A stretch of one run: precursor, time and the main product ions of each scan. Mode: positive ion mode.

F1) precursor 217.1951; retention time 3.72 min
strong (>30%): 95.0859 119.0856 121.1014 133.1012 135.1168 147.1168 161.1324 217.1949
medium (5-30%): 55.0548 57.0705 64.8887 67.0548 69.0705 79.0546 81.0704 91.0545 93.0703 105.0703 107.0859 109.1015 123.1171 145.1008 149.1324 157.0105 159.1168 175.1482 189.1638
weak (<5%): 83.0859

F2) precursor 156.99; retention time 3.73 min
strong (>30%): 106.9921 115.9642 125.0025
medium (5-30%): 53.9397 74.9380 78.9975 92.9484 97.0079 110.0715 126.9555 133.9745
weak (<5%): 72.9377 113.9639 114.9667 133.9498 144.9661

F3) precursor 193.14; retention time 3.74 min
strong (>30%): 119.0492
medium (5-30%): 100.0760 120.0525 193.1416
weak (<5%): 72.0449

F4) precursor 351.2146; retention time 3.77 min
strong (>30%): 351.2139
medium (5-30%): 133.1034 319.1868 339.9554
weak (<5%): 75.8912

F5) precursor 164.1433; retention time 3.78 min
strong (>30%): 113.9638 164.1431
medium (5-30%): 55.9350 72.9376 90.9480 131.9742
weak (<5%): 84.9600 95.0493 100.0244 105.9350 107.0857 123.9547 140.9721

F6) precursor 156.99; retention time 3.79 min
strong (>30%): 106.9921 115.9641 125.0024
medium (5-30%): 74.9380 78.9974 92.9484 97.0078 110.0713 126.9552 133.9745
weak (<5%): 53.9397 72.9376 113.9638 114.9658 133.9500 144.9657

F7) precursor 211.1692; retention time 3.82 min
strong (>30%): 71.0497 107.0857 135.1167
medium (5-30%): 69.0703 79.0547 81.0703 93.0701 95.0857 99.0808 105.0700 109.1011 119.0857 121.1010 123.1170 125.0961 133.1011 151.1116 175.1483 188.9263 193.1581
weak (<5%): 53.0029 57.0705 67.0547 108.0896 137.0952 147.1172 156.8549 175.1152

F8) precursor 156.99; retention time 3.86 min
strong (>30%): 106.9921 115.9641 125.0025
medium (5-30%): 53.9397 74.9380 78.9974 92.9484 97.0079 126.9553 133.9745
weak (<5%): 72.9376 110.0715 113.9637 114.9656

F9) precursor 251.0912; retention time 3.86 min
strong (>30%): 69.0340 83.0495 105.0337
medium (5-30%): 71.0497 79.0546 81.0704 85.0287 95.0859 109.1012 111.0442 123.0441 129.0545
weak (<5%): 55.0549 83.0860 93.0703 121.1011 135.1166 204.9288 222.9392

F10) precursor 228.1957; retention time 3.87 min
strong (>30%): 67.0548 81.0703 83.0859 95.0858 109.1013 212.0652
medium (5-30%): 55.0548 69.0704 85.0652 93.0703 97.0650 97.1014 105.0703 119.0858 133.1011 147.1169 173.1321 175.1477 186.1038 201.1269 214.0991
weak (<5%): 71.0495 107.0857 121.1011 123.1169 137.0962 149.1315 211.1118

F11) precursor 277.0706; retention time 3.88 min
strong (>30%): 216.0414 262.0468 277.0702
medium (5-30%): 188.0462 219.0285 229.0127 233.0437 244.0363 247.0235 263.0504
weak (<5%): 201.0181 217.0460 248.0266

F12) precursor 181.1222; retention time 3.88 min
strong (>30%): 107.0856 111.0442 135.1166 163.1115 181.1219
medium (5-30%): 55.0549 57.0704 67.0547 81.0703 83.0496 85.0650 93.0702 95.0858 105.0700 109.0648 111.0805 116.9719 121.0647 121.1012 125.0597 135.0803 139.0750 139.9874 145.1010 157.0110 174.9850
weak (<5%): 123.0804 153.1270

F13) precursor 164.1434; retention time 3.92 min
strong (>30%): 113.9638 164.1431
medium (5-30%): 72.9376 90.9480 131.9742
weak (<5%): 55.9350 81.0702 93.0701 100.0243 105.9349 107.0859 135.0802

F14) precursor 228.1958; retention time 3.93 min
strong (>30%): 67.0548 81.0703 83.0859 95.0858 109.1013
medium (5-30%): 55.0549 69.0704 79.0546 85.0652 93.0701 96.0891 97.0651 97.1014 107.0856 111.0807 119.0853 121.1014 123.1166 133.1013 147.1166 151.1481 175.1480 212.0652
weak (<5%): 57.0704 105.0702 193.1585 210.1854

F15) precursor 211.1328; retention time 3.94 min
strong (>30%): 55.0548 67.0547 81.0339 81.0703 83.0495 83.0859 91.0545 95.0858
medium (5-30%): 69.0703 71.0496 79.0546 93.0702 95.0494 97.1014 105.0702 107.0857 109.1011 111.0804 119.0855 121.1012 129.0697 131.0852 133.1009 147.1166 157.1010 175.1116 175.1479 193.1222

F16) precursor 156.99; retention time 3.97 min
strong (>30%): 106.9921 115.9641 125.0025
medium (5-30%): 53.9398 74.9380 78.9975 92.9484 97.0078 102.0915 126.9554 133.9744
weak (<5%): 72.9376 110.0713 113.9638 133.9500

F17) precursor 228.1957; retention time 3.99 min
strong (>30%): 81.0702 83.0858 95.0858 109.1012
medium (5-30%): 55.0547 57.0706 67.0549 69.0705 91.0547 93.0701 97.0651 97.1015 119.0857 133.1010 147.1160 159.1171 163.9404 175.1478 212.0652
weak (<5%): 71.0496 81.0337 84.0892 105.0701 106.8441 111.0808 123.1168 131.0854

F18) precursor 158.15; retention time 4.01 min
strong (>30%): 55.9350 106.9921 125.0025 128.9507 135.9452
medium (5-30%): 72.9376 73.9454 76.9334 78.9975 88.9687 90.9480 97.0079 102.0915 107.9505 114.9716 117.9595 125.9610 135.9696 146.9611 153.9557 158.1537
weak (<5%): 57.0705 63.9734 70.9584 89.9401 113.9637 117.9349

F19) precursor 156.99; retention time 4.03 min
strong (>30%): 106.9921 115.9641 125.0024
medium (5-30%): 74.9380 78.9974 92.9483 97.0078 126.9554 133.9745
weak (<5%): 53.9397 64.0261 72.9376 102.0915 110.0713 113.9637 114.9659 133.9501

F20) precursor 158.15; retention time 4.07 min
strong (>30%): 55.9350 97.0078 106.9921 125.0024 128.9506 135.9451
medium (5-30%): 72.9376 76.9335 78.9974 88.9688 90.9480 102.0915 107.9506 114.9716 117.9595 125.9609 146.9611 153.9557 158.1537
weak (<5%): 70.9583 73.9454 105.9348 117.9347 135.9692

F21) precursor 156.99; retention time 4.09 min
strong (>30%): 74.9380 106.9921 115.9641 125.0024
medium (5-30%): 78.9975 92.9483 97.0078 126.9554 133.9744
weak (<5%): 53.9397 64.0222 72.9377 102.0916 110.0714 113.9636 114.9661 133.9503

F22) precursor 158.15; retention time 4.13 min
strong (>30%): 55.9350 97.0078 106.9920 125.0024 128.9506 135.9451
medium (5-30%): 72.9376 76.9334 78.9974 88.9687 90.9479 102.0915 107.9505 114.9715 117.9595 125.9608 135.9694 146.9610 153.9556 158.1536
weak (<5%): 70.9584 73.9453 89.9402 117.9350

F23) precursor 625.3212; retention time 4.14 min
strong (>30%): 161.0572 261.1092
medium (5-30%): 106.8966 137.8972 158.0268 189.0874 236.9054 243.0985 259.1309 327.1553 359.1432 361.1625

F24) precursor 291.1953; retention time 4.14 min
strong (>30%): 55.0550 67.0547 79.0547 81.0703 83.0860 91.0545 93.0700 97.1014 107.0858 117.0699 119.0855 125.0961 131.0854 135.0804 145.1008 147.0803 273.1831
medium (5-30%): 57.0341 69.0703 95.0859 105.0700 109.1011 121.0646 121.1011 149.0958 157.1013 161.0956 291.1949

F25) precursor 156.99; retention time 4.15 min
strong (>30%): 106.9921 115.9641 125.0024
medium (5-30%): 74.9380 78.9974 92.9484 97.0079 126.9554 133.9745
weak (<5%): 53.9397 72.9376 110.0714 113.9638

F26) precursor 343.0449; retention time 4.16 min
strong (>30%): 240.2318 313.0336 328.0206 343.0443
medium (5-30%): 285.0394 312.9999
weak (<5%): 93.0701 107.0861 109.1015 133.1009 183.1743 312.0258 314.0352 327.0137 329.0229

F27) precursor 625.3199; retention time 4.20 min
strong (>30%): 161.0568 193.0830 259.1307 261.1087
medium (5-30%): 135.0415 175.0728 189.0886 243.0988 293.1336 327.1560 355.4019 361.1583 507.2788
weak (<5%): 378.8159

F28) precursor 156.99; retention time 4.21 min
strong (>30%): 106.9921 115.9642 125.0025
medium (5-30%): 74.9380 78.9975 92.9484 97.0079 126.9554 133.9745
weak (<5%): 53.9398 72.9376 110.0716 113.9639

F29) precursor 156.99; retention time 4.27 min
strong (>30%): 106.9921 115.9641 125.0024
medium (5-30%): 74.9380 78.9974 92.9484 97.0078 126.9553 133.9745
weak (<5%): 53.9397 72.9376 110.0715 113.9638 114.9658 133.9502

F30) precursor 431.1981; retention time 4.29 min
strong (>30%): 220.0866 313.1443 431.1972
medium (5-30%): 195.0914 221.0901 237.1133 314.1482

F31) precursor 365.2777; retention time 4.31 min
strong (>30%): 126.0526 240.2319 262.2138 307.2715
medium (5-30%): 308.2748 365.2761
weak (<5%): 93.8609 95.0859 124.9771 133.1018 345.2988 354.8162

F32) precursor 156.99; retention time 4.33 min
strong (>30%): 106.9922 115.9642 125.0025
medium (5-30%): 74.9380 78.9975 92.9484 97.0079 113.9638 133.9745
weak (<5%): 53.9398 72.9376 110.0715 126.9555

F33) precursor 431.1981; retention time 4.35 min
strong (>30%): 220.0866 313.1443 431.1963
medium (5-30%): 221.0894 237.1134
weak (<5%): 81.0701 95.0861 119.0609 134.0280 195.0917 220.1074 314.1479

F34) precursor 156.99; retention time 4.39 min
strong (>30%): 106.9921 115.9641 125.0024
medium (5-30%): 74.9380 78.9974 92.9483 97.0078 133.9744
weak (<5%): 53.9397 72.9376 110.0716 113.9637 126.9553

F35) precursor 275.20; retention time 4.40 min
strong (>30%): 81.0703 91.0546 95.0859 105.0701 107.0856 119.0855 121.1010 131.0855 133.1010 147.1168 159.1164 173.1327 275.2008
medium (5-30%): 55.0549 57.0705 67.0548 69.0705 79.0547 88.0759 93.0701 97.0658 106.0864 109.1013 135.0803 145.1010 161.1329 187.1473 257.1909

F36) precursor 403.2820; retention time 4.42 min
strong (>30%): 403.2838
medium (5-30%): 303.1908
weak (<5%): 62.0357 65.9381 75.9418 81.0708 96.0114 105.9984 142.0109 273.9955

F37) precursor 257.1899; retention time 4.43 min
strong (>30%): 121.1012 145.1010 157.1010 159.1171 173.1323 183.1165 185.1323 199.1481 234.9516 257.1902
medium (5-30%): 81.0704 85.0651 93.0702 95.0857 107.0858 109.1015 119.0857 131.0855 133.1013 135.0803 169.1005 171.1168 197.1322 206.9170 213.1631 215.1792 235.0742 239.1790

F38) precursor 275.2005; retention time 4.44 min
strong (>30%): 55.0548 69.0703 81.0702 91.0546 93.0701 95.0858 105.0701 107.0859 109.1013 119.0854 121.1013 133.1012 135.0806 145.1010 147.1165 159.1167 161.1323 173.1322 235.1689 275.2000
medium (5-30%): 67.0548 71.0496 79.0547 111.0804 131.0854 157.1012 199.1481 257.1889

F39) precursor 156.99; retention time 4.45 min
strong (>30%): 74.9380 106.9921 115.9641 125.0025
medium (5-30%): 78.9975 92.9484 97.0079 133.9745
weak (<5%): 72.9376 113.9638 114.9661

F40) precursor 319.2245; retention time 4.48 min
strong (>30%): 319.2236
weak (<5%): 300.2685 301.2714

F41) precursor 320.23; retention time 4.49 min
strong (>30%): 320.2279
weak (<5%): 107.0867 296.1576 303.0504

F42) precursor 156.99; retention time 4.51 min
strong (>30%): 74.9380 106.9921 115.9641 125.0025
medium (5-30%): 78.9974 92.9484 97.0078 133.9745
weak (<5%): 72.9377 110.0713 113.9638 126.9554

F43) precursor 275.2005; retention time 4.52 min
strong (>30%): 91.0546 95.0857 105.0701 107.0854 119.0856 133.1008 145.1011 147.1166 151.0753 161.1322 217.1219 275.2001
medium (5-30%): 55.0548 57.0340 67.0545 69.0702 79.0545 81.0702 83.0858 93.0701 109.1011 121.1011 131.0852 157.1014 159.1167 173.1323 185.1320 203.1426

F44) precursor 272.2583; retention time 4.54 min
strong (>30%): 58.0658 104.0708 272.2580
medium (5-30%): 57.0705 71.0860
weak (<5%): 85.1016 102.0551

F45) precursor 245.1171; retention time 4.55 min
strong (>30%): 175.0752 245.1169
medium (5-30%): 203.0701
weak (<5%): 65.0723 147.0800 157.0646 176.0785 185.0707 204.0740 229.0856 230.0907

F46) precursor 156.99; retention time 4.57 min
strong (>30%): 106.9921 115.9641 125.0025
medium (5-30%): 74.9380 78.9974 92.9484 97.0078 133.9745
weak (<5%): 72.9376 110.0714 113.9637 126.9553

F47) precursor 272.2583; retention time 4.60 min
strong (>30%): 100.0760 104.0709 272.2579
medium (5-30%): 57.0706 58.0657 71.0858 254.2480
weak (<5%): 85.1015

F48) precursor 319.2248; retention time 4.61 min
strong (>30%): 319.2235
medium (5-30%): 60.0449
weak (<5%): 89.0598 95.0856 107.0857 121.1009 147.1164 196.9661

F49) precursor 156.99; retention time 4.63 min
strong (>30%): 106.9921 115.9641 125.0025
medium (5-30%): 74.9380 78.9974 92.9484 97.0078 133.9745
weak (<5%): 113.9638 126.9554

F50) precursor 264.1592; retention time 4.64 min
strong (>30%): 123.0440 166.0497
medium (5-30%): 57.0705 93.0338 95.0494 111.0442 149.0230 167.0536 264.1588
weak (<5%): 124.0475

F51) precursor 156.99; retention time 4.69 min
strong (>30%): 74.9380 106.9921 115.9641 125.0025
medium (5-30%): 78.9975 92.9484 97.0078 133.9745
weak (<5%): 72.9376 110.0714 126.9555

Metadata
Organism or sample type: Euphorbiaceae
Instrument: Q-Exactive Plus
Preparation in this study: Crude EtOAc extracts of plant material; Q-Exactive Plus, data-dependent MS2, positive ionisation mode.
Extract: ethyl acetate
Material: plant crude extract
Method: Q-Exactive Plus, ddMS2, positive mode
Setting: New Caledonia
Dataset: New Caledonian Euphorbiaceae part1
MassIVE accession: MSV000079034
